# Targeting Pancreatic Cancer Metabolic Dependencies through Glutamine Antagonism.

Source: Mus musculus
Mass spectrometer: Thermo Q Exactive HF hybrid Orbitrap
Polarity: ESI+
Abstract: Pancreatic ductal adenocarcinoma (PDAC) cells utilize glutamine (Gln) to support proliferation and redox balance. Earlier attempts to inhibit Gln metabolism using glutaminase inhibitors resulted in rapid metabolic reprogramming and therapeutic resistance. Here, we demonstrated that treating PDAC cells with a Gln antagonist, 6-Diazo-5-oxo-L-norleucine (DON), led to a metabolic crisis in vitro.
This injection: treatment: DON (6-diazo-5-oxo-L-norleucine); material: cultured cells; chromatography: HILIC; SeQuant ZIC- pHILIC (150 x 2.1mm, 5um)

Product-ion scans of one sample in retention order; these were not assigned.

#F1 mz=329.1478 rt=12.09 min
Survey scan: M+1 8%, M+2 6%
Mz:78.0673; i:3.5 | Mz:78.0830; i:6.3 | Mz:78.0920; i:7.6 | Mz:78.1037; i:8.5 | Mz:118.0618; i:6.4 | Mz:122.0013; i:6.5 | Mz:122.0189; i:12.1 | Mz:122.0417; i:8.1 | Mz:212.0951; i:100.0 | Mz:329.1490; i:5.0

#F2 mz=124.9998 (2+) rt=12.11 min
Mz:78.0791; i:21.6 | Mz:78.0891; i:12.1 | Mz:78.0946; i:10.0 | Mz:78.1016; i:20.8 | Mz:78.1142; i:10.1 | Mz:98.9847; i:100.0 | Mz:121.9997; i:19.8 | Mz:122.0184; i:31.4 | Mz:122.0437; i:19.4 | Mz:125.0000; i:74.3

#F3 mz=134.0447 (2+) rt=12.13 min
Mz:74.0244; i:100.0 | Mz:78.0788; i:13.1 | Mz:78.0843; i:13.1 | Mz:78.0930; i:29.9 | Mz:78.1052; i:26.0 | Mz:88.0399; i:61.7 | Mz:121.9977; i:28.0 | Mz:122.0146; i:16.6 | Mz:122.0253; i:21.2 | Mz:122.0370; i:19.8

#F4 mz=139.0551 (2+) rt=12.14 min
Mz:77.0282; i:100.0 | Mz:78.0808; i:60.1 | Mz:78.0947; i:24.4 | Mz:78.1010; i:47.7 | Mz:92.0469; i:60.3 | Mz:107.7558; i:26.9 | Mz:121.9968; i:63.1 | Mz:122.0145; i:53.5 | Mz:122.0251; i:32.6 | Mz:122.0375; i:64.0

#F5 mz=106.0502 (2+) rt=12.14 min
Mz:60.0452; i:100.0 | Mz:64.9280; i:5.9 | Mz:78.0823; i:8.0 | Mz:78.0915; i:7.1 | Mz:78.0969; i:3.4 | Mz:78.1029; i:7.6 | Mz:88.0399; i:15.1 | Mz:122.0010; i:7.8 | Mz:122.0181; i:10.9 | Mz:122.0406; i:8.0

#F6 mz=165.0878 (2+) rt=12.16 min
Mz:78.0938; i:12.3 | Mz:78.1060; i:10.4 | Mz:89.0684; i:14.1 | Mz:100.0559; i:10.0 | Mz:118.0794; i:100.0 | Mz:121.9992; i:12.1 | Mz:122.0155; i:7.9 | Mz:122.0265; i:8.4 | Mz:122.0385; i:9.3 | Mz:165.0879; i:23.9

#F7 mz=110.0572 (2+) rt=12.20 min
Mz:63.0490; i:100.0 | Mz:78.0809; i:15.4 | Mz:78.0934; i:11.7 | Mz:78.1040; i:16.3 | Mz:92.0469; i:14.8 | Mz:121.9710; i:7.0 | Mz:121.9968; i:17.5 | Mz:122.0210; i:19.7 | Mz:122.0407; i:15.5 | Mz:125.5949; i:7.6

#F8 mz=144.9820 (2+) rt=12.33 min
Mz:62.9299; i:52.7 | Mz:78.0825; i:12.9 | Mz:78.0950; i:17.4 | Mz:78.1041; i:9.8 | Mz:78.1102; i:9.5 | Mz:121.9663; i:100.0 | Mz:122.0120; i:9.4 | Mz:122.0186; i:14.4 | Mz:122.0310; i:14.8 | Mz:122.0482; i:14.8

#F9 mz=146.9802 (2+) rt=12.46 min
Mz:64.9282; i:47.7 | Mz:78.0698; i:16.0 | Mz:78.0788; i:22.1 | Mz:78.0940; i:28.1 | Mz:78.1062; i:21.9 | Mz:78.1131; i:14.2 | Mz:121.9971; i:38.0 | Mz:122.0152; i:35.7 | Mz:122.0390; i:34.1 | Mz:123.9646; i:100.0

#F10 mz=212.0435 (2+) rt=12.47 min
Mz:58.0660; i:93.2 | Mz:59.0498; i:15.5 | Mz:72.0815; i:79.1 | Mz:88.0763; i:26.2 | Mz:90.0555; i:23.5 | Mz:90.0919; i:100.0 | Mz:114.0662; i:17.9 | Mz:122.0186; i:22.3 | Mz:123.0112; i:82.1 | Mz:168.0690; i:32.7

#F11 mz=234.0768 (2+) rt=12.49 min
Mz:78.0814; i:34.5 | Mz:78.0942; i:30.6 | Mz:78.1033; i:34.2 | Mz:112.0738; i:18.4 | Mz:121.9940; i:26.0 | Mz:122.0177; i:42.1 | Mz:122.0295; i:21.1 | Mz:122.0471; i:21.4 | Mz:144.9932; i:100.0 | Mz:234.0770; i:86.7

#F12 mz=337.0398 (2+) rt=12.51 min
Mz:78.0807; i:5.5 | Mz:78.0937; i:6.5 | Mz:78.1049; i:6.6 | Mz:121.9923; i:4.5 | Mz:122.0196; i:10.4 | Mz:122.0414; i:7.2 | Mz:167.0429; i:8.7 | Mz:192.9884; i:5.9 | Mz:257.0746; i:18.1 | Mz:337.0405; i:100.0

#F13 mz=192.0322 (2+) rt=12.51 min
Mz:58.9957; i:24.7 | Mz:78.0809; i:28.0 | Mz:78.0999; i:19.1 | Mz:88.0399; i:17.1 | Mz:100.0221; i:23.2 | Mz:121.9994; i:29.9 | Mz:122.0151; i:23.9 | Mz:122.0254; i:13.8 | Mz:122.0359; i:22.6 | Mz:146.0271; i:100.0

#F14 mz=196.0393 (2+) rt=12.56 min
Mz:61.0025; i:22.8 | Mz:78.0916; i:21.9 | Mz:78.0998; i:21.3 | Mz:89.0372; i:25.9 | Mz:103.0256; i:23.6 | Mz:121.9934; i:25.4 | Mz:122.0155; i:38.1 | Mz:122.0324; i:19.9 | Mz:149.0312; i:19.8 | Mz:150.0341; i:100.0

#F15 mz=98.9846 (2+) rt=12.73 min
Mz:78.0589; i:1.2 | Mz:78.0696; i:1.6 | Mz:78.0804; i:4.8 | Mz:78.0909; i:5.0 | Mz:78.0989; i:1.8 | Mz:78.1045; i:4.2 | Mz:78.1168; i:1.2 | Mz:82.0293; i:1.6 | Mz:98.9847; i:100.0 | Mz:116.9948; i:4.8

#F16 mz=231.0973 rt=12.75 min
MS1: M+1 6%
Mz:70.0659; i:100.0 | Mz:78.0817; i:7.7 | Mz:78.0866; i:4.4 | Mz:78.0934; i:7.4 | Mz:78.1048; i:7.4 | Mz:78.1086; i:3.4 | Mz:121.9981; i:7.5 | Mz:122.0225; i:9.9 | Mz:122.0430; i:7.5 | Mz:231.0972; i:23.2

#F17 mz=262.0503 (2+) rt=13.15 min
Mz:78.0793; i:11.2 | Mz:78.0907; i:11.1 | Mz:86.0971; i:31.6 | Mz:122.0126; i:11.9 | Mz:122.0400; i:11.5 | Mz:176.9615; i:50.1 | Mz:184.9663; i:12.3 | Mz:202.9770; i:58.0 | Mz:244.0405; i:16.0 | Mz:262.0506; i:100.0

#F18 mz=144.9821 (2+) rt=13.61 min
Mz:62.9299; i:47.3 | Mz:78.0796; i:8.0 | Mz:78.0920; i:13.5 | Mz:78.0980; i:12.6 | Mz:78.1076; i:9.9 | Mz:121.9665; i:100.0 | Mz:122.0028; i:6.8 | Mz:122.0169; i:14.0 | Mz:122.0285; i:14.9 | Mz:122.0467; i:10.7

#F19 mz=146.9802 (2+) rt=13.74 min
Mz:64.9280; i:66.2 | Mz:78.0829; i:34.2 | Mz:78.0916; i:30.9 | Mz:78.0966; i:17.4 | Mz:78.1029; i:38.7 | Mz:121.9985; i:41.0 | Mz:122.0160; i:33.0 | Mz:122.0268; i:17.2 | Mz:122.0384; i:31.3 | Mz:123.9645; i:100.0

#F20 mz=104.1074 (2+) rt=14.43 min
Mz:58.0659; i:6.0 | Mz:60.0816; i:37.4 | Mz:78.0812; i:7.0 | Mz:78.0898; i:3.0 | Mz:78.1005; i:4.1 | Mz:104.1075; i:100.0 | Mz:121.9941; i:4.8 | Mz:122.0220; i:8.0 | Mz:122.0300; i:4.3 | Mz:122.0445; i:5.6

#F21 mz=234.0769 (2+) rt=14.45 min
Mz:78.0804; i:35.4 | Mz:78.0904; i:26.0 | Mz:78.0983; i:20.1 | Mz:78.1027; i:37.5 | Mz:112.0734; i:20.1 | Mz:121.9990; i:35.0 | Mz:122.0185; i:47.6 | Mz:122.0441; i:26.9 | Mz:144.9930; i:100.0 | Mz:234.0773; i:81.3

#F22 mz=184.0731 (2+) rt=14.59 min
Mz:60.0816; i:9.2 | Mz:71.0737; i:10.0 | Mz:78.0813; i:11.0 | Mz:86.0970; i:43.6 | Mz:98.9848; i:17.0 | Mz:121.9978; i:9.5 | Mz:122.0141; i:6.8 | Mz:122.0253; i:9.5 | Mz:125.0001; i:29.2 | Mz:184.0734; i:100.0

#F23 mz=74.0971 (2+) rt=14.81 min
Mz:66.9178; i:2.7 | Mz:74.0972; i:100.0 | Mz:78.0717; i:5.3 | Mz:78.0857; i:9.8 | Mz:78.0939; i:14.5 | Mz:78.1012; i:7.9 | Mz:78.1054; i:11.4 | Mz:78.1112; i:5.8 | Mz:78.1168; i:4.8 | Mz:93.8111; i:3.1

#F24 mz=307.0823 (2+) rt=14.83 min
Mz:76.0400; i:22.9 | Mz:78.0854; i:20.8 | Mz:78.0951; i:30.8 | Mz:84.0451; i:100.0 | Mz:121.9981; i:21.4 | Mz:122.0284; i:26.5 | Mz:122.0424; i:19.3 | Mz:130.0501; i:91.7 | Mz:177.0332; i:19.0 | Mz:231.0439; i:29.8

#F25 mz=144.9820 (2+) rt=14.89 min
Mz:62.9298; i:49.5 | Mz:78.0805; i:12.7 | Mz:78.0957; i:10.5 | Mz:78.1024; i:10.4 | Mz:78.1077; i:7.4 | Mz:121.9663; i:100.0 | Mz:122.0021; i:12.3 | Mz:122.0212; i:22.1 | Mz:122.0434; i:14.6 | Mz:144.9821; i:8.1

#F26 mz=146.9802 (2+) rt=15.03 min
Mz:64.9281; i:49.3 | Mz:78.0803; i:37.7 | Mz:78.0920; i:23.2 | Mz:78.1000; i:19.6 | Mz:78.1059; i:35.8 | Mz:78.1140; i:16.9 | Mz:121.9987; i:40.1 | Mz:122.0209; i:54.9 | Mz:122.0370; i:26.6 | Mz:123.9648; i:100.0

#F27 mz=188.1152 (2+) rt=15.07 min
Mz:78.0802; i:47.9 | Mz:78.1019; i:41.8 | Mz:84.0451; i:100.0 | Mz:100.5922; i:38.1 | Mz:102.0553; i:58.5 | Mz:122.0195; i:64.7 | Mz:122.0440; i:50.6 | Mz:133.5967; i:61.7 | Mz:165.1127; i:79.4 | Mz:183.1487; i:65.6

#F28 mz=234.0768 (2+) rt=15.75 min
Mz:78.0816; i:29.5 | Mz:78.0928; i:25.4 | Mz:78.1018; i:15.1 | Mz:112.0737; i:19.6 | Mz:121.9983; i:26.9 | Mz:122.0222; i:34.1 | Mz:122.0397; i:26.1 | Mz:144.9930; i:93.8 | Mz:213.7293; i:14.8 | Mz:234.0772; i:100.0

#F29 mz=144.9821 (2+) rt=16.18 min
Mz:62.9299; i:47.8 | Mz:78.0792; i:9.3 | Mz:78.0903; i:11.7 | Mz:78.1041; i:15.6 | Mz:121.9663; i:100.0 | Mz:121.9928; i:6.7 | Mz:122.0028; i:7.3 | Mz:122.0146; i:10.2 | Mz:122.0253; i:10.7 | Mz:122.0417; i:15.4

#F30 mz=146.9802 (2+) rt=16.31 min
Mz:64.9278; i:49.2 | Mz:78.0790; i:28.5 | Mz:78.0906; i:30.2 | Mz:78.0968; i:27.1 | Mz:78.1054; i:24.6 | Mz:121.9919; i:19.5 | Mz:122.0147; i:41.3 | Mz:122.0263; i:30.5 | Mz:122.0417; i:29.1 | Mz:123.9646; i:100.0

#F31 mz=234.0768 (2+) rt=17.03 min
Mz:78.0802; i:14.0 | Mz:78.0889; i:10.9 | Mz:78.1007; i:15.1 | Mz:112.0733; i:17.9 | Mz:121.9993; i:8.5 | Mz:122.0166; i:21.1 | Mz:122.0387; i:16.4 | Mz:144.9932; i:100.0 | Mz:213.7240; i:7.3 | Mz:234.0772; i:73.2

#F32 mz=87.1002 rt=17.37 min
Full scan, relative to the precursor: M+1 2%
Mz:70.0740; i:9.0 | Mz:78.0777; i:4.9 | Mz:78.0869; i:2.2 | Mz:78.0926; i:4.6 | Mz:78.0987; i:2.0 | Mz:78.1040; i:4.1 | Mz:87.1003; i:100.0

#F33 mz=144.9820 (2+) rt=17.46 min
Mz:62.9299; i:52.2 | Mz:78.0790; i:14.5 | Mz:78.0919; i:17.7 | Mz:78.1020; i:13.6 | Mz:121.9664; i:100.0 | Mz:122.0004; i:9.7 | Mz:122.0145; i:14.0 | Mz:122.0263; i:13.8 | Mz:122.0452; i:11.6 | Mz:144.9819; i:6.4

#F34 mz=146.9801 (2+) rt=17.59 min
Mz:64.9282; i:40.2 | Mz:78.0779; i:31.4 | Mz:78.0907; i:31.1 | Mz:78.1007; i:33.1 | Mz:121.9990; i:20.8 | Mz:122.0125; i:37.4 | Mz:122.0235; i:24.0 | Mz:122.0430; i:25.1 | Mz:122.0622; i:13.1 | Mz:123.9645; i:100.0

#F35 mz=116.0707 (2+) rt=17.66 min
Mz:70.0659; i:100.0 | Mz:78.0766; i:2.5 | Mz:78.0825; i:3.0 | Mz:78.0913; i:4.5 | Mz:78.1023; i:5.5 | Mz:108.0992; i:2.3 | Mz:116.0708; i:13.0 | Mz:121.9986; i:4.0 | Mz:122.0172; i:6.0 | Mz:122.0392; i:5.6

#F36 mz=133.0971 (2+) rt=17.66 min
Mz:70.0658; i:100.0 | Mz:78.0805; i:41.6 | Mz:78.0945; i:40.7 | Mz:78.1056; i:42.8 | Mz:107.4954; i:18.0 | Mz:116.0712; i:18.7 | Mz:122.0024; i:25.3 | Mz:122.0183; i:64.6 | Mz:122.0289; i:17.9 | Mz:122.0400; i:41.2

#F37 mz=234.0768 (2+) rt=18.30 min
Mz:78.0761; i:11.1 | Mz:78.0893; i:10.9 | Mz:78.0983; i:9.1 | Mz:78.1081; i:6.4 | Mz:112.0738; i:22.4 | Mz:121.9891; i:11.0 | Mz:122.0145; i:15.9 | Mz:122.0334; i:9.2 | Mz:144.9932; i:100.0 | Mz:234.0773; i:87.7

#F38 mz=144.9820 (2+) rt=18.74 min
Mz:62.9298; i:47.3 | Mz:78.0806; i:11.2 | Mz:78.0994; i:11.9 | Mz:78.1044; i:10.5 | Mz:78.1124; i:10.7 | Mz:121.9663; i:100.0 | Mz:122.0038; i:12.2 | Mz:122.0242; i:21.5 | Mz:122.0396; i:9.1 | Mz:122.0553; i:9.6

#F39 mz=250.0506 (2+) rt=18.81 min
Mz:78.0826; i:63.6 | Mz:78.0955; i:46.1 | Mz:78.1050; i:63.5 | Mz:78.1152; i:32.0 | Mz:122.0021; i:53.4 | Mz:122.0158; i:41.7 | Mz:122.0270; i:51.7 | Mz:122.0463; i:49.1 | Mz:160.9670; i:79.2 | Mz:250.0512; i:100.0

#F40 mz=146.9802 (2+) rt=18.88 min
Mz:64.9281; i:43.1 | Mz:78.0800; i:23.1 | Mz:78.0943; i:35.4 | Mz:78.1059; i:33.3 | Mz:78.1166; i:14.1 | Mz:121.9929; i:13.3 | Mz:122.0040; i:23.4 | Mz:122.0209; i:54.3 | Mz:122.0419; i:34.3 | Mz:123.9646; i:100.0

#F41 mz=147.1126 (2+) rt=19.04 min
Mz:78.0808; i:18.5 | Mz:78.0932; i:43.0 | Mz:78.1030; i:30.4 | Mz:78.1087; i:18.1 | Mz:84.0815; i:100.0 | Mz:122.0030; i:36.2 | Mz:122.0166; i:22.1 | Mz:122.0278; i:34.8 | Mz:122.0471; i:36.4 | Mz:130.0867; i:25.3

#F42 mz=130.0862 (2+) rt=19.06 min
Mz:56.0504; i:4.7 | Mz:78.0843; i:9.2 | Mz:78.0948; i:12.2 | Mz:78.1083; i:8.2 | Mz:84.0815; i:100.0 | Mz:122.0027; i:9.3 | Mz:122.0230; i:16.1 | Mz:122.0388; i:3.8 | Mz:122.0496; i:6.2 | Mz:130.0865; i:14.2

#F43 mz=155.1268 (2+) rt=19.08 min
Mz:60.0574; i:4.9 | Mz:78.0825; i:10.3 | Mz:78.0939; i:11.2 | Mz:78.1040; i:9.3 | Mz:90.0953; i:100.0 | Mz:121.9996; i:9.8 | Mz:122.0216; i:14.8 | Mz:122.0415; i:9.1 | Mz:137.1036; i:40.4 | Mz:155.1270; i:4.5

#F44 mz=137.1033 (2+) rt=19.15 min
Mz:60.0575; i:6.1 | Mz:78.0767; i:6.5 | Mz:78.0822; i:4.4 | Mz:78.0908; i:9.6 | Mz:78.1018; i:10.9 | Mz:90.0952; i:100.0 | Mz:121.9919; i:8.6 | Mz:122.0194; i:12.7 | Mz:122.0412; i:8.9 | Mz:137.1036; i:21.0

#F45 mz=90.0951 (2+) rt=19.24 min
Mz:60.0574; i:27.2 | Mz:72.0720; i:3.5 | Mz:72.0815; i:25.0 | Mz:78.0854; i:6.9 | Mz:78.0935; i:11.6 | Mz:78.0988; i:3.7 | Mz:78.1048; i:11.2 | Mz:78.1104; i:4.0 | Mz:90.0954; i:100.0 | Mz:93.8130; i:3.5

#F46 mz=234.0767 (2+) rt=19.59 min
Mz:78.0852; i:9.0 | Mz:78.0954; i:9.6 | Mz:78.1007; i:11.0 | Mz:112.0737; i:21.5 | Mz:121.9976; i:8.8 | Mz:122.0179; i:8.9 | Mz:122.0285; i:9.4 | Mz:122.0442; i:10.2 | Mz:144.9931; i:100.0 | Mz:234.0770; i:80.8

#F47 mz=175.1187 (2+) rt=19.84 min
Mz:60.0564; i:44.2 | Mz:70.0659; i:100.0 | Mz:78.0872; i:18.9 | Mz:78.0974; i:23.9 | Mz:116.0709; i:52.4 | Mz:122.0075; i:20.9 | Mz:122.0271; i:34.4 | Mz:130.0976; i:17.4 | Mz:158.0925; i:19.2 | Mz:175.1189; i:63.8

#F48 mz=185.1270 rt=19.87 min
Mz:64.0509; i:29.8 | Mz:75.0763; i:100.0 | Mz:78.0872; i:18.9 | Mz:78.0993; i:15.8 | Mz:78.1081; i:18.8 | Mz:122.0044; i:17.6 | Mz:122.0262; i:28.3 | Mz:122.0457; i:15.2 | Mz:122.0846; i:35.5 | Mz:185.1273; i:63.1

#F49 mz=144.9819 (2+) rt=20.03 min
Mz:62.9298; i:51.8 | Mz:78.0800; i:11.5 | Mz:78.0934; i:16.4 | Mz:78.1041; i:16.6 | Mz:78.1130; i:7.7 | Mz:121.9665; i:100.0 | Mz:122.0023; i:13.0 | Mz:122.0164; i:11.5 | Mz:122.0351; i:13.3 | Mz:122.0474; i:7.8

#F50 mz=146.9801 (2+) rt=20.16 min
Mz:64.9281; i:54.6 | Mz:78.0817; i:41.8 | Mz:78.0927; i:45.5 | Mz:78.1067; i:31.1 | Mz:121.9777; i:14.2 | Mz:121.9996; i:42.1 | Mz:122.0215; i:64.1 | Mz:122.0303; i:14.9 | Mz:122.0475; i:24.0 | Mz:123.9645; i:100.0

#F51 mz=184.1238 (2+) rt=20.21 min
Mz:64.0509; i:52.5 | Mz:74.0730; i:90.0 | Mz:75.0764; i:80.8 | Mz:78.0819; i:35.0 | Mz:78.0960; i:50.2 | Mz:78.1072; i:47.5 | Mz:121.0810; i:40.3 | Mz:122.0001; i:37.8 | Mz:122.0276; i:54.3 | Mz:184.1245; i:100.0

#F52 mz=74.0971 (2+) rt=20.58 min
Mz:74.0971; i:100.0 | Mz:78.0765; i:4.3 | Mz:78.0783; i:4.6 | Mz:78.0840; i:10.2 | Mz:78.0911; i:10.9 | Mz:78.0964; i:7.3 | Mz:78.1013; i:4.6 | Mz:78.1068; i:11.1 | Mz:78.1163; i:5.2 | Mz:78.1366; i:3.5

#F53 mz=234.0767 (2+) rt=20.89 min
Mz:78.0791; i:13.9 | Mz:78.0904; i:11.8 | Mz:78.1040; i:18.5 | Mz:112.0739; i:24.5 | Mz:121.9923; i:10.2 | Mz:122.0143; i:15.0 | Mz:122.0261; i:13.6 | Mz:122.0417; i:19.6 | Mz:144.9931; i:100.0 | Mz:234.0770; i:96.5

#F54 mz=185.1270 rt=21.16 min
Mz:64.0508; i:38.4 | Mz:75.0763; i:100.0 | Mz:78.0811; i:13.6 | Mz:78.0919; i:15.3 | Mz:121.9962; i:13.7 | Mz:122.0187; i:18.5 | Mz:122.0847; i:41.7 | Mz:138.1056; i:15.6 | Mz:167.1036; i:13.2 | Mz:185.1273; i:69.2

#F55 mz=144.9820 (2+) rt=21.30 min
Mz:62.9298; i:49.0 | Mz:78.0807; i:15.0 | Mz:78.0929; i:16.1 | Mz:78.1010; i:8.9 | Mz:78.1065; i:11.4 | Mz:121.9664; i:100.0 | Mz:121.9968; i:15.3 | Mz:122.0202; i:24.5 | Mz:122.0364; i:10.9 | Mz:122.0471; i:8.6

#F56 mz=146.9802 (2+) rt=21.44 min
Mz:64.9281; i:56.2 | Mz:78.0813; i:41.4 | Mz:78.0900; i:32.6 | Mz:78.1037; i:51.8 | Mz:121.9923; i:31.2 | Mz:122.0036; i:24.5 | Mz:122.0229; i:38.3 | Mz:122.0300; i:21.8 | Mz:122.0366; i:27.5 | Mz:123.9646; i:100.0

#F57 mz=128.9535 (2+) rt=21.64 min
Mz:62.9826; i:25.5 | Mz:78.0832; i:36.6 | Mz:78.0919; i:33.4 | Mz:78.1045; i:41.4 | Mz:78.1154; i:17.7 | Mz:121.9980; i:36.2 | Mz:122.0145; i:26.0 | Mz:122.0256; i:35.3 | Mz:122.0378; i:24.3 | Mz:128.9537; i:100.0

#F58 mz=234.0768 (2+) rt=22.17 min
Mz:78.0842; i:9.5 | Mz:78.0972; i:11.4 | Mz:78.1075; i:10.6 | Mz:112.0735; i:19.7 | Mz:122.0226; i:12.6 | Mz:122.0542; i:6.9 | Mz:125.6192; i:5.4 | Mz:144.9930; i:100.0 | Mz:163.0034; i:5.9 | Mz:234.0771; i:92.5

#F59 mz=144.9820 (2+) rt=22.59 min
Mz:62.9299; i:47.1 | Mz:78.0815; i:6.7 | Mz:78.0903; i:13.5 | Mz:78.1003; i:21.2 | Mz:78.1122; i:15.3 | Mz:121.9664; i:100.0 | Mz:122.0059; i:11.5 | Mz:122.0178; i:10.0 | Mz:122.0360; i:19.7 | Mz:122.0492; i:8.4

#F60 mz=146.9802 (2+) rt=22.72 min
Mz:64.9281; i:63.0 | Mz:78.0858; i:38.3 | Mz:78.0968; i:44.6 | Mz:78.1106; i:31.1 | Mz:122.0028; i:33.8 | Mz:122.0242; i:49.9 | Mz:122.0356; i:18.6 | Mz:122.0498; i:38.8 | Mz:123.9646; i:100.0 | Mz:125.6454; i:14.3

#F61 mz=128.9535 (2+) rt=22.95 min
Mz:62.9826; i:24.4 | Mz:78.0859; i:34.2 | Mz:78.0968; i:32.9 | Mz:78.1023; i:31.4 | Mz:78.1107; i:34.3 | Mz:122.0029; i:29.8 | Mz:122.0243; i:39.6 | Mz:122.0350; i:28.1 | Mz:122.0512; i:36.5 | Mz:128.9537; i:100.0

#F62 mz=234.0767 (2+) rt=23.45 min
Mz:78.0832; i:5.7 | Mz:78.0954; i:6.9 | Mz:78.1046; i:8.3 | Mz:78.1103; i:6.1 | Mz:112.0736; i:21.8 | Mz:122.0005; i:8.2 | Mz:122.0261; i:12.0 | Mz:122.0426; i:9.0 | Mz:144.9931; i:100.0 | Mz:234.0772; i:92.4

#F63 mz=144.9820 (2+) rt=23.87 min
Mz:62.9298; i:46.0 | Mz:78.0894; i:17.2 | Mz:78.0983; i:11.7 | Mz:78.1042; i:9.6 | Mz:78.1098; i:11.7 | Mz:121.9664; i:100.0 | Mz:122.0054; i:10.5 | Mz:122.0232; i:8.4 | Mz:122.0326; i:24.8 | Mz:122.0546; i:17.5

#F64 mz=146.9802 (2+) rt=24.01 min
Mz:64.9280; i:57.6 | Mz:78.0915; i:46.0 | Mz:78.1009; i:42.1 | Mz:78.1062; i:31.0 | Mz:78.1143; i:43.9 | Mz:122.0140; i:52.7 | Mz:122.0328; i:70.5 | Mz:122.0431; i:30.1 | Mz:122.0592; i:42.2 | Mz:123.9646; i:100.0

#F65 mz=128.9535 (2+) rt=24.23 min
Mz:61.9747; i:3.5 | Mz:62.9826; i:30.8 | Mz:78.0883; i:3.9 | Mz:78.0997; i:7.1 | Mz:78.1055; i:7.3 | Mz:78.1135; i:9.9 | Mz:122.0154; i:9.3 | Mz:122.0377; i:12.6 | Mz:122.0544; i:8.3 | Mz:128.9538; i:100.0

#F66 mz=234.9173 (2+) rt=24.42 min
Mz:78.0871; i:5.8 | Mz:78.0977; i:6.2 | Mz:78.1043; i:4.7 | Mz:78.1125; i:9.6 | Mz:122.0126; i:8.9 | Mz:122.0340; i:12.7 | Mz:122.0500; i:6.9 | Mz:128.9536; i:100.0 | Mz:144.9928; i:4.2 | Mz:213.7100; i:4.3

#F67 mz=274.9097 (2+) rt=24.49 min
Mz:78.1017; i:7.5 | Mz:78.1132; i:6.8 | Mz:122.0145; i:6.2 | Mz:122.0297; i:7.3 | Mz:122.0420; i:6.7 | Mz:122.0626; i:4.4 | Mz:128.9536; i:100.0 | Mz:212.8612; i:4.7 | Mz:234.9180; i:8.2 | Mz:274.9112; i:5.1

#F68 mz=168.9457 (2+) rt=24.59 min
Mz:78.0875; i:5.4 | Mz:78.1009; i:9.8 | Mz:78.1116; i:8.7 | Mz:78.1183; i:5.5 | Mz:122.0067; i:5.7 | Mz:122.0245; i:3.8 | Mz:122.0330; i:15.0 | Mz:122.0553; i:9.0 | Mz:122.0661; i:4.1 | Mz:128.9536; i:100.0

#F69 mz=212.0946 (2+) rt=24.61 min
Mz:58.0660; i:5.7 | Mz:72.0815; i:4.2 | Mz:78.0897; i:1.3 | Mz:78.1009; i:1.8 | Mz:88.0763; i:1.5 | Mz:90.0919; i:4.5 | Mz:122.0351; i:2.1 | Mz:123.0112; i:4.3 | Mz:168.0692; i:1.8 | Mz:212.0950; i:100.0

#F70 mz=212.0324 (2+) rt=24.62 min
Mz:58.0660; i:62.4 | Mz:72.0815; i:48.3 | Mz:78.0991; i:21.0 | Mz:88.0763; i:16.2 | Mz:90.0920; i:56.0 | Mz:122.0092; i:15.7 | Mz:122.0300; i:25.3 | Mz:123.0113; i:47.3 | Mz:168.0689; i:24.1 | Mz:212.0332; i:100.0

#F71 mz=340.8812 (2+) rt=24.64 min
Mz:62.9825; i:4.7 | Mz:78.0892; i:1.9 | Mz:78.1006; i:2.3 | Mz:78.1101; i:1.6 | Mz:122.0283; i:2.2 | Mz:128.9536; i:100.0 | Mz:234.9176; i:10.2 | Mz:252.9281; i:3.6 | Mz:340.8818; i:29.7 | Mz:358.8924; i:11.9

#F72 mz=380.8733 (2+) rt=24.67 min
Mz:62.9825; i:4.1 | Mz:78.0881; i:2.6 | Mz:122.0082; i:2.4 | Mz:122.0308; i:3.4 | Mz:128.9536; i:100.0 | Mz:234.9175; i:7.8 | Mz:340.8817; i:28.3 | Mz:358.8926; i:9.4 | Mz:380.8742; i:46.8 | Mz:398.8849; i:11.1

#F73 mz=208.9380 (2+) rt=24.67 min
Mz:62.9827; i:3.1 | Mz:78.0882; i:6.0 | Mz:78.1004; i:5.9 | Mz:78.1095; i:5.1 | Mz:107.9983; i:2.5 | Mz:122.0106; i:5.3 | Mz:122.0240; i:2.2 | Mz:122.0343; i:6.5 | Mz:122.0534; i:5.6 | Mz:128.9536; i:100.0

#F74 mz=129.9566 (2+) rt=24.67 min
Mz:62.9826; i:23.2 | Mz:78.0861; i:12.7 | Mz:78.0915; i:22.1 | Mz:78.1028; i:22.1 | Mz:78.1119; i:35.7 | Mz:122.0137; i:25.6 | Mz:122.0258; i:12.3 | Mz:122.0364; i:34.1 | Mz:122.0544; i:31.2 | Mz:129.9571; i:100.0

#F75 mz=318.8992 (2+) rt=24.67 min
Mz:78.0891; i:53.5 | Mz:78.1024; i:48.8 | Mz:78.1117; i:50.5 | Mz:78.1223; i:22.6 | Mz:122.0072; i:46.8 | Mz:122.0327; i:86.2 | Mz:122.0540; i:45.8 | Mz:128.9535; i:100.0 | Mz:210.7878; i:54.3 | Mz:274.9111; i:68.3

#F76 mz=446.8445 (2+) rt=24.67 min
Mz:62.9826; i:4.1 | Mz:78.1009; i:3.8 | Mz:122.0284; i:3.4 | Mz:122.0536; i:3.2 | Mz:128.9536; i:100.0 | Mz:234.9181; i:3.8 | Mz:340.8814; i:12.5 | Mz:358.8932; i:4.4 | Mz:446.8460; i:81.6 | Mz:464.8567; i:4.7

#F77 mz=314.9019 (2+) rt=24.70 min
Mz:78.0881; i:5.9 | Mz:78.1004; i:6.1 | Mz:78.1142; i:4.5 | Mz:122.0132; i:5.7 | Mz:122.0357; i:7.2 | Mz:122.0541; i:6.7 | Mz:128.9537; i:100.0 | Mz:234.9177; i:14.2 | Mz:274.9102; i:41.8 | Mz:314.9029; i:27.5

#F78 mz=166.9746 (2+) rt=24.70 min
Mz:78.0866; i:36.0 | Mz:78.0980; i:45.3 | Mz:78.1034; i:47.2 | Mz:78.1121; i:77.8 | Mz:78.1175; i:51.0 | Mz:121.9860; i:38.1 | Mz:122.0079; i:72.7 | Mz:122.0300; i:100.0 | Mz:122.0411; i:47.3 | Mz:122.0580; i:59.5

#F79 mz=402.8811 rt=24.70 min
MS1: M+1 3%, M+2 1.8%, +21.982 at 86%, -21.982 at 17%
Mz:78.0894; i:22.5 | Mz:78.1045; i:25.1 | Mz:122.0087; i:26.7 | Mz:122.0263; i:21.6 | Mz:122.0379; i:33.6 | Mz:122.0590; i:18.4 | Mz:128.9537; i:100.0 | Mz:234.9177; i:17.7 | Mz:340.8820; i:62.7 | Mz:358.8918; i:30.2

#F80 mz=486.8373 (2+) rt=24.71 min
Mz:62.9826; i:5.7 | Mz:78.1023; i:3.3 | Mz:122.0120; i:3.2 | Mz:122.0353; i:4.7 | Mz:128.9537; i:100.0 | Mz:210.9824; i:3.2 | Mz:340.8818; i:11.0 | Mz:380.8733; i:5.9 | Mz:446.8462; i:37.3 | Mz:486.8385; i:84.7

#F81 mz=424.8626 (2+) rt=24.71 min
Mz:78.0874; i:20.5 | Mz:78.1048; i:12.2 | Mz:78.1067; i:13.2 | Mz:122.0073; i:22.3 | Mz:122.0238; i:14.1 | Mz:122.0470; i:17.5 | Mz:128.9537; i:100.0 | Mz:340.8830; i:43.7 | Mz:380.8743; i:86.3 | Mz:398.8870; i:18.7

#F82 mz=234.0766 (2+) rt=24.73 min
Mz:78.0899; i:11.3 | Mz:78.0985; i:8.8 | Mz:78.1042; i:10.0 | Mz:112.0736; i:23.4 | Mz:122.0080; i:8.1 | Mz:122.0356; i:17.8 | Mz:122.0578; i:10.5 | Mz:144.9930; i:100.0 | Mz:210.1615; i:13.6 | Mz:234.0770; i:91.8

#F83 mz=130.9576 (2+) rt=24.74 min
Mz:62.9826; i:25.1 | Mz:78.0876; i:16.6 | Mz:78.0931; i:20.1 | Mz:78.0991; i:23.6 | Mz:78.1051; i:21.5 | Mz:78.1131; i:30.4 | Mz:122.0095; i:33.9 | Mz:122.0337; i:52.5 | Mz:122.0610; i:19.7 | Mz:130.9579; i:100.0

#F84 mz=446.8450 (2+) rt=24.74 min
Mz:62.9825; i:5.3 | Mz:78.0873; i:1.2 | Mz:122.0302; i:1.9 | Mz:122.0541; i:1.4 | Mz:128.9537; i:100.0 | Mz:234.9175; i:3.7 | Mz:340.8817; i:15.6 | Mz:358.8929; i:3.6 | Mz:446.8459; i:78.2 | Mz:464.8580; i:3.3

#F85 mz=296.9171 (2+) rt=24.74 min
Mz:78.0893; i:88.8 | Mz:78.0993; i:74.1 | Mz:78.1076; i:100.0 | Mz:78.1125; i:82.7 | Mz:78.1201; i:62.5 | Mz:122.0067; i:62.7 | Mz:122.0266; i:57.0 | Mz:122.0372; i:100.0 | Mz:122.0429; i:77.4 | Mz:122.0632; i:57.8

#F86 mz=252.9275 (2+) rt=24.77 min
Mz:78.0902; i:23.6 | Mz:78.0986; i:21.9 | Mz:78.1101; i:31.5 | Mz:122.0085; i:29.0 | Mz:122.0251; i:24.5 | Mz:122.0363; i:29.0 | Mz:122.0479; i:16.0 | Mz:122.0587; i:22.5 | Mz:128.9535; i:100.0 | Mz:210.5075; i:22.3

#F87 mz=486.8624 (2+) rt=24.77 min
Mz:62.9825; i:6.1 | Mz:78.0902; i:2.0 | Mz:78.1112; i:1.9 | Mz:122.0301; i:2.3 | Mz:128.9536; i:100.0 | Mz:340.8817; i:10.8 | Mz:358.8912; i:3.1 | Mz:380.8739; i:5.1 | Mz:446.8456; i:35.6 | Mz:464.8555; i:1.9

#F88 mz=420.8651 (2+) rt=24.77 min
Mz:78.1048; i:9.0 | Mz:78.1137; i:8.1 | Mz:122.0137; i:7.3 | Mz:122.0351; i:13.4 | Mz:128.9536; i:100.0 | Mz:340.8819; i:30.2 | Mz:358.8930; i:8.9 | Mz:380.8737; i:34.2 | Mz:398.8854; i:7.6 | Mz:420.8669; i:95.7

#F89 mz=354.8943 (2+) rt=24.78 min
Mz:78.1015; i:9.6 | Mz:78.1119; i:11.5 | Mz:122.0321; i:12.0 | Mz:122.0544; i:9.6 | Mz:128.9536; i:100.0 | Mz:211.6729; i:6.5 | Mz:234.9183; i:8.9 | Mz:274.9099; i:66.3 | Mz:314.9019; i:40.4 | Mz:354.8950; i:69.4

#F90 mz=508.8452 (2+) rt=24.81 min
Mz:78.0899; i:8.2 | Mz:78.1006; i:8.7 | Mz:78.1148; i:12.6 | Mz:122.0163; i:11.5 | Mz:122.0362; i:19.8 | Mz:122.0641; i:8.5 | Mz:128.9536; i:97.9 | Mz:210.0883; i:11.4 | Mz:340.8812; i:16.4 | Mz:446.8457; i:100.0

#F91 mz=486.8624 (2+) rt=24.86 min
Mz:62.9825; i:5.2 | Mz:78.0992; i:1.4 | Mz:122.0375; i:1.5 | Mz:128.9536; i:100.0 | Mz:340.8818; i:10.3 | Mz:358.8916; i:3.7 | Mz:380.8741; i:5.9 | Mz:446.8458; i:38.9 | Mz:464.8577; i:1.8 | Mz:504.8483; i:2.8

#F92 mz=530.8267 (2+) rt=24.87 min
Mz:78.0901; i:8.9 | Mz:78.1017; i:10.6 | Mz:78.1160; i:9.3 | Mz:122.0164; i:10.8 | Mz:122.0386; i:13.8 | Mz:122.0554; i:9.6 | Mz:128.9536; i:100.0 | Mz:210.2702; i:7.6 | Mz:446.8455; i:40.0 | Mz:486.8389; i:80.3

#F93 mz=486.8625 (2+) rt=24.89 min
Mz:62.9825; i:5.7 | Mz:78.0900; i:1.5 | Mz:78.1008; i:1.7 | Mz:122.0341; i:2.4 | Mz:128.9536; i:100.0 | Mz:340.8816; i:11.0 | Mz:358.8932; i:3.0 | Mz:380.8737; i:4.2 | Mz:446.8458; i:36.2 | Mz:504.8507; i:3.0

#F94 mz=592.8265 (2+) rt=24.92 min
Mz:62.9825; i:5.7 | Mz:78.0902; i:3.4 | Mz:78.1004; i:4.2 | Mz:78.1128; i:3.1 | Mz:122.0527; i:3.2 | Mz:128.9537; i:100.0 | Mz:209.9914; i:4.6 | Mz:446.8455; i:10.7 | Mz:486.8384; i:14.1 | Mz:552.8105; i:12.9

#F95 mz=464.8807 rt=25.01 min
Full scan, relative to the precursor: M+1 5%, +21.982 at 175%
Mz:78.0866; i:39.0 | Mz:78.0923; i:48.4 | Mz:78.1033; i:47.4 | Mz:78.1117; i:100.0 | Mz:122.0153; i:59.6 | Mz:122.0249; i:51.4 | Mz:122.0367; i:88.6 | Mz:122.0526; i:98.9 | Mz:128.9538; i:54.3 | Mz:340.8817; i:67.4

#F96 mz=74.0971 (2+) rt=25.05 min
Mz:74.0972; i:100.0 | Mz:78.0778; i:3.7 | Mz:78.0901; i:9.4 | Mz:78.1012; i:11.8 | Mz:78.1114; i:7.7 | Mz:78.1211; i:2.1 | Mz:78.1365; i:2.1 | Mz:78.1461; i:1.8 | Mz:85.9139; i:1.8 | Mz:88.1131; i:1.8

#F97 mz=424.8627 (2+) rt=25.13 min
Mz:78.0925; i:31.9 | Mz:78.1037; i:38.8 | Mz:78.1174; i:26.2 | Mz:122.0197; i:25.6 | Mz:122.0412; i:35.8 | Mz:122.0571; i:29.5 | Mz:128.9537; i:100.0 | Mz:210.9843; i:30.4 | Mz:340.8836; i:30.7 | Mz:380.8756; i:89.7

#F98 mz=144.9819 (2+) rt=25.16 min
Mz:62.9298; i:51.9 | Mz:78.0873; i:21.2 | Mz:78.0974; i:15.6 | Mz:78.1033; i:17.0 | Mz:78.1099; i:22.5 | Mz:121.9663; i:100.0 | Mz:122.0088; i:23.9 | Mz:122.0272; i:23.1 | Mz:122.0386; i:11.6 | Mz:122.0520; i:28.4

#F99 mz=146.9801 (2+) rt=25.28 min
Mz:64.9280; i:60.7 | Mz:78.0776; i:22.2 | Mz:78.0879; i:57.9 | Mz:78.0992; i:50.9 | Mz:78.1120; i:54.0 | Mz:122.0045; i:40.8 | Mz:122.0248; i:39.7 | Mz:122.0361; i:31.1 | Mz:122.0519; i:61.2 | Mz:123.9647; i:100.0

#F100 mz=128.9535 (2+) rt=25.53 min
Mz:62.9825; i:26.8 | Mz:78.0900; i:5.2 | Mz:78.0984; i:6.5 | Mz:78.1096; i:6.9 | Mz:122.0106; i:7.1 | Mz:122.0267; i:7.3 | Mz:122.0383; i:4.7 | Mz:122.0487; i:5.0 | Mz:125.4489; i:3.0 | Mz:128.9536; i:100.0
